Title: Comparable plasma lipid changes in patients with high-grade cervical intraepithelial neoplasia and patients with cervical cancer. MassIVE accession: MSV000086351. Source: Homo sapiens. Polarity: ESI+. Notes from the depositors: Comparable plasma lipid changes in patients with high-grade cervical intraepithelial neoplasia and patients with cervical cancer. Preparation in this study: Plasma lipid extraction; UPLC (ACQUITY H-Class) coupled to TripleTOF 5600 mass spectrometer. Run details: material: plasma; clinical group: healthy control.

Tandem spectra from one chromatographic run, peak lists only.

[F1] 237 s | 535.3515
524.378  15%; 526.379  15%; 526.878  38%; 526.888  46%; 533.698  15%; 535.344  31%; 535.357  100%

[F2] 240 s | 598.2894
525.358  11%; 525.368  16%; 545.500  8%; 598.290  100%; 598.297  57%

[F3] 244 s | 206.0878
146.916  17%; 149.014  17%; 149.019  22%; 149.026  22%; 150.023  100%; 150.027  55%; 150.030  72%; 150.033  45%; 206.084  11%; 206.088  22%

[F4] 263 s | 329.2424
98.985  43%; 174.989  71%; 174.999  36%; 176.987  22%; 176.991  29%; 251.002  43%; 252.994  57%; 329.240  86%; 329.246  100%

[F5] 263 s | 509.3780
59.065  5%; 118.124  5%; 405.243  5%; 408.209  5%; 408.287  5%; 433.381  5%; 447.902  5%; 448.150  5%; 449.221  5%; 449.254  5%; 451.182  5%; 509.376  50%; 509.383  100%

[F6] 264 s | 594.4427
279.231  12%; 559.463  12%; 577.458  12%; 577.471  19%; 577.495  19%; 585.940  19%; 594.438  100%

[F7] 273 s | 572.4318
59.066  3%; 429.244  6%; 563.913  6%; 563.937  9%; 572.427  87%; 572.437  100%

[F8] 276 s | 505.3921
370.758  9%; 485.305  9%; 496.852  9%; 496.867  23%; 496.874  42%; 497.381  9%; 505.388  100%

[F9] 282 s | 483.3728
59.060  5%; 243.150  10%; 340.211  15%; 466.374  10%; 474.861  40%; 474.871  20%; 475.369  10%; 483.369  100%; 483.375  75%

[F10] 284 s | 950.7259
399.264  3%; 414.266  3%; 870.328  3%; 904.703  7%; 950.716  86%; 950.724  100%

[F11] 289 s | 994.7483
220.243  4%; 369.337  4%; 870.970  4%; 871.187  4%; 872.877  4%; 890.796  4%; 934.501  4%; 991.675  8%; 994.748  100%

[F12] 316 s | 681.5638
664.469  18%; 681.557  100%; 681.564  82%

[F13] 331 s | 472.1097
59.076  4%; 172.112  13%; 336.797  4%; 472.108  100%

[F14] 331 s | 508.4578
85.103  5%; 133.083  11%; 177.110  11%; 491.419  55%; 491.434  28%; 491.441  22%; 508.452  83%; 508.465  100%

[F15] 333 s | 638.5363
629.971  13%; 638.535  100%

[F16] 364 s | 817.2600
59.070  7%; 817.252  100%; 817.268  79%

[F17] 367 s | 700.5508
177.119  5%; 184.074  5%; 594.914  5%; 596.856  5%; 700.541  38%; 700.553  100%

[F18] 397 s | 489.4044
59.061  8%; 59.069  8%; 327.250  4%; 341.155  4%; 357.025  4%; 359.330  4%; 377.122  4%; 387.243  4%; 406.257  4%; 418.349  4%; 429.101  4%; 429.309  4%; 429.989  4%; 489.402  100%; 489.408  79%

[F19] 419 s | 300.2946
59.063  5%; 133.086  20%; 177.110  10%; 283.167  70%; 283.171  65%; 283.176  100%; 283.186  40%; 283.240  5%; 283.257  5%; 283.276  5%; 285.929  5%; 300.291  20%; 300.299  10%

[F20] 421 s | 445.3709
59.063  84%; 59.068  67%; 298.263  33%; 341.017  51%; 428.387  100%; 429.081  51%; 445.370  84%; 445.376  67%

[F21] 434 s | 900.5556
623.491  51%; 623.502  56%; 623.512  56%; 883.509  32%; 883.517  32%; 883.534  32%; 883.559  28%; 900.549  100%; 900.561  71%

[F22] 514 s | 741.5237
149.022  7%; 600.489  11%; 600.503  15%; 741.518  81%; 741.529  100%

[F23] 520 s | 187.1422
55.054  16%; 88.024  67%; 104.997  33%; 127.958  33%; 142.065  33%; 145.095  51%; 169.963  51%; 187.144  100%

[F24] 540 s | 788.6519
704.573  19%; 788.646  79%; 788.658  100%

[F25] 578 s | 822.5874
780.523  7%; 780.543  11%; 791.050  7%; 806.540  7%; 822.585  100%

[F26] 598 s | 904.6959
904.491  9%; 904.533  18%; 904.542  18%; 904.555  27%; 904.610  23%; 904.648  18%; 904.674  100%; 904.682  55%; 904.695  37%; 904.708  50%; 904.716  31%; 904.737  18%; 904.890  4%

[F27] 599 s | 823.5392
766.568  9%; 767.562  9%; 767.574  14%; 767.594  9%; 807.514  6%; 823.528  100%; 823.545  68%

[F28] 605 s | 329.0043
98.982  8%; 98.987  19%; 174.988  27%; 174.992  31%; 176.986  15%; 250.998  15%; 252.992  15%; 253.001  19%; 329.005  100%

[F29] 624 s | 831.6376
773.575  62%; 773.583  100%; 773.591  63%; 773.599  61%; 773.607  28%; 773.615  25%; 794.595  13%; 831.630  75%; 831.638  86%

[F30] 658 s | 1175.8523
760.593  13%; 782.546  13%; 810.582  13%; 1175.846  67%; 1175.861  100%

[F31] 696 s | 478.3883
88.114  83%; 88.119  28%; 180.980  5%; 181.983  5%; 184.143  5%; 261.042  5%; 283.050  5%; 349.217  5%; 354.919  5%; 373.984  5%; 374.969  5%; 382.312  5%; 391.226  5%; 461.289  17%; 478.383  100%; 478.393  78%

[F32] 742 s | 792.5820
165.179  4%; 271.260  4%; 710.300  4%; 713.448  4%; 718.790  4%; 721.015  4%; 726.767  4%; 730.875  4%; 790.127  8%; 792.571  68%; 792.579  71%; 792.587  100%

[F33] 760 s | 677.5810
59.064  18%; 59.069  9%; 575.498  4%; 589.853  4%; 610.534  4%; 615.533  4%; 615.628  4%; 615.940  4%; 616.220  4%; 617.378  4%; 677.574  91%; 677.585  100%

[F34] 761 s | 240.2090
84.080  33%; 85.044  33%; 127.085  67%; 127.089  100%; 127.095  51%; 180.976  51%; 240.207  67%

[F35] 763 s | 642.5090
60.067  4%; 88.118  4%; 88.928  4%; 128.956  4%; 427.143  4%; 428.894  4%; 456.897  4%; 456.976  4%; 551.457  4%; 580.874  4%; 582.179  4%; 599.000  4%; 599.041  4%; 599.193  4%; 607.488  4%; 607.571  4%; 625.385  4%; 642.510  100%

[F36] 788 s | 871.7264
813.633  37%; 813.657  89%; 813.674  100%; 813.686  48%; 813.698  42%; 871.722  47%; 871.734  78%

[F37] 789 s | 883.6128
825.619  13%; 825.652  18%; 825.668  27%; 883.606  100%; 883.614  87%

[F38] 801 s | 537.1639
281.050  5%; 282.060  10%; 504.104  7%; 504.110  10%; 520.135  12%; 520.145  17%; 537.160  100%; 537.170  59%

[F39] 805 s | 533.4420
329.221  15%; 330.211  10%; 330.219  15%; 516.391  25%; 516.404  60%; 516.413  75%; 516.420  65%; 533.440  100%

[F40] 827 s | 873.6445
851.659  9%; 873.632  100%; 873.648  81%; 873.657  84%

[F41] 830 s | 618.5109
301.150  3%; 558.874  5%; 618.507  100%

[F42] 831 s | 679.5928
59.062  9%; 59.072  5%; 420.071  2%; 509.892  2%; 679.589  100%

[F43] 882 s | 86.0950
58.063  8%; 58.071  15%; 58.075  8%; 58.083  8%; 69.074  8%; 69.085  8%; 86.095  100%

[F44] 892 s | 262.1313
59.068  5%; 126.094  5%; 136.046  5%; 159.109  5%; 160.981  5%; 170.107  5%; 175.149  5%; 178.050  5%; 179.026  5%; 201.980  5%; 202.088  11%; 202.181  5%; 203.033  5%; 203.114  5%; 205.151  5%; 218.002  5%; 220.141  5%; 220.918  5%; 262.132  100%

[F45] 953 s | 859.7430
59.063  5%; 859.732  71%; 859.745  100%

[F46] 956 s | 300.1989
57.077  5%; 89.061  10%; 133.086  10%; 195.127  10%; 283.168  60%; 283.173  75%; 283.180  100%; 283.187  25%; 283.273  5%; 300.203  50%

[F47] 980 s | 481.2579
59.065  16%; 423.239  33%; 481.259  100%; 481.265  84%

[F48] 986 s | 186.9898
88.027  9%; 104.990  18%; 105.028  14%; 127.953  14%; 145.092  18%; 145.101  27%; 169.965  100%; 186.992  45%

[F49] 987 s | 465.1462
186.994  49%; 301.132  76%; 301.144  76%; 405.227  49%; 407.235  49%; 448.112  63%; 465.142  88%; 465.152  100%

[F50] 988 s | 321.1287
157.029  12%; 262.986  12%; 321.131  100%

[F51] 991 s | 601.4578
584.488  8%; 601.449  59%; 601.456  100%; 601.463  54%

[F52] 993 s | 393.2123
114.134  9%; 149.021  14%; 149.029  18%; 150.025  14%; 150.030  18%; 151.025  14%; 169.038  9%; 263.160  9%; 393.207  100%; 393.215  91%

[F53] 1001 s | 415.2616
59.064  11%; 88.111  22%; 415.260  100%

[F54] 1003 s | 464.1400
431.084  32%; 447.095  32%; 447.101  44%; 447.113  87%; 447.118  87%; 447.127  94%; 464.139  100%

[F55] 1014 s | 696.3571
652.272  7%; 696.348  29%; 696.355  100%; 696.367  43%

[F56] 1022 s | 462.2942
341.016  17%; 341.021  22%; 429.086  35%; 429.095  47%; 429.100  26%; 445.098  44%; 445.110  100%; 445.119  100%; 445.128  70%; 445.137  47%; 462.299  17%

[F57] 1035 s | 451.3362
59.064  28%; 59.076  5%; 60.066  11%; 60.075  5%; 88.121  5%; 93.071  5%; 94.990  5%; 173.072  5%; 181.037  5%; 227.032  5%; 227.152  5%; 270.113  5%; 366.006  5%; 410.231  11%; 451.333  100%; 451.339  67%

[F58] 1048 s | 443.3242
59.060  8%; 443.321  67%; 443.330  100%

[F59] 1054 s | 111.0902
55.070  5%; 56.052  5%; 57.072  5%; 65.040  5%; 67.055  5%; 68.053  5%; 69.038  5%; 69.070  17%; 69.079  5%; 70.065  5%; 70.072  5%; 83.004  5%; 83.044  5%; 83.050  5%; 83.060  17%; 111.088  55%; 111.091  100%

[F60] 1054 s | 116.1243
72.083  5%; 74.099  100%
